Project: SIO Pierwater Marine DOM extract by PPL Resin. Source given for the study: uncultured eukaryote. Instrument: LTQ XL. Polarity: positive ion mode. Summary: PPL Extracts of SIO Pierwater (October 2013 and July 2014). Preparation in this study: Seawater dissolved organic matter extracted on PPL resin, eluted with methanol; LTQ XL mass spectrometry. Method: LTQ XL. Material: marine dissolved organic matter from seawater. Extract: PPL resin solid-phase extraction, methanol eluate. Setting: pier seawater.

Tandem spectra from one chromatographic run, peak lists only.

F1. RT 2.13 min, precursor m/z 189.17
119.074 / 13
129.078 / 15
133.127 / 20
143.080 / 22
145.097 / 19
147.133 / 43
157.046 / 49
159.154 / 7
161.181 / 100
171.132 / 75
172.057 / 19
174.119 / 20

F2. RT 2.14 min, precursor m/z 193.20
109.009 / 4
119.101 / 7
121.161 / 5
123.097 / 5
125.118 / 5
131.132 / 9
133.141 / 42
135.149 / 7
137.079 / 19
147.162 / 16
148.967 / 32
150.085 / 4
151.134 / 28
161.188 / 66
165.173 / 47
175.032 / 100
176.151 / 10
178.070 / 10

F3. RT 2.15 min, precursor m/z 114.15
72.010 / 23
79.012 / 42
82.033 / 10
85.116 / 6
86.086 / 16
96.082 / 100
97.074 / 35

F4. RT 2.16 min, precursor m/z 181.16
95.106 / 6
109.124 / 7
121.102 / 45
123.054 / 11
125.036 / 10
135.118 / 26
137.168 / 9
139.157 / 24
145.142 / 7
149.018 / 74
153.056 / 36
163.110 / 100
166.079 / 4

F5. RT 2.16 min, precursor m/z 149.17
105.129 / 10
107.098 / 35
117.044 / 5
119.047 / 8
121.098 / 100
131.132 / 38
134.165 / 5

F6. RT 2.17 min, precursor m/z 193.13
105.141 / 6
107.070 / 5
119.121 / 17
121.099 / 5
123.143 / 9
125.124 / 9
131.138 / 15
133.044 / 43
135.175 / 10
137.087 / 26
147.044 / 19
149.042 / 27
151.158 / 33
161.131 / 79
165.078 / 50
175.074 / 100
176.074 / 9
178.014 / 7

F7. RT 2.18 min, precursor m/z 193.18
119.071 / 16
120.052 / 7
121.040 / 6
123.050 / 8
125.027 / 7
131.039 / 15
133.079 / 40
137.022 / 29
147.076 / 18
148.917 / 27
151.163 / 34
161.144 / 72
163.116 / 4
164.017 / 4
165.065 / 56
175.034 / 100
176.095 / 8
178.114 / 11

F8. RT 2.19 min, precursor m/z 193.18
119.085 / 10
125.087 / 5
131.051 / 4
133.030 / 39
135.110 / 4
137.107 / 21
147.081 / 11
149.014 / 38
150.059 / 4
151.155 / 27
161.095 / 58
163.104 / 6
165.117 / 43
175.045 / 100
176.038 / 5
178.150 / 9

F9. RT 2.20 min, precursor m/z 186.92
60.048 / 6
98.057 / 6
105.046 / 7
109.115 / 10
117.108 / 7
126.133 / 12
127.171 / 17
130.134 / 9
131.143 / 14
137.135 / 9
143.152 / 11
145.156 / 35
151.144 / 9
154.135 / 41
155.107 / 72
157.173 / 6
159.169 / 100
168.131 / 26
169.070 / 59
170.176 / 15
171.194 / 9
172.158 / 22

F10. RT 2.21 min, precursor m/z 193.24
105.062 / 6
109.109 / 7
119.052 / 12
122.997 / 6
125.113 / 5
131.050 / 12
133.047 / 41
135.148 / 7
137.066 / 31
147.178 / 16
149.046 / 29
151.104 / 32
161.084 / 78
163.094 / 5
165.201 / 48
175.159 / 100
176.190 / 11
178.111 / 12

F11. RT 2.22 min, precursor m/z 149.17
92.976 / 21
107.122 / 33
117.082 / 4
119.114 / 13
121.003 / 100
131.071 / 45

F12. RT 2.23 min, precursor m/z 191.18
117.028 / 5
121.100 / 6
131.076 / 19
135.148 / 11
145.134 / 9
146.975 / 45
149.160 / 19
159.138 / 21
161.132 / 8
163.093 / 52
172.998 / 100
174.060 / 6
176.208 / 7
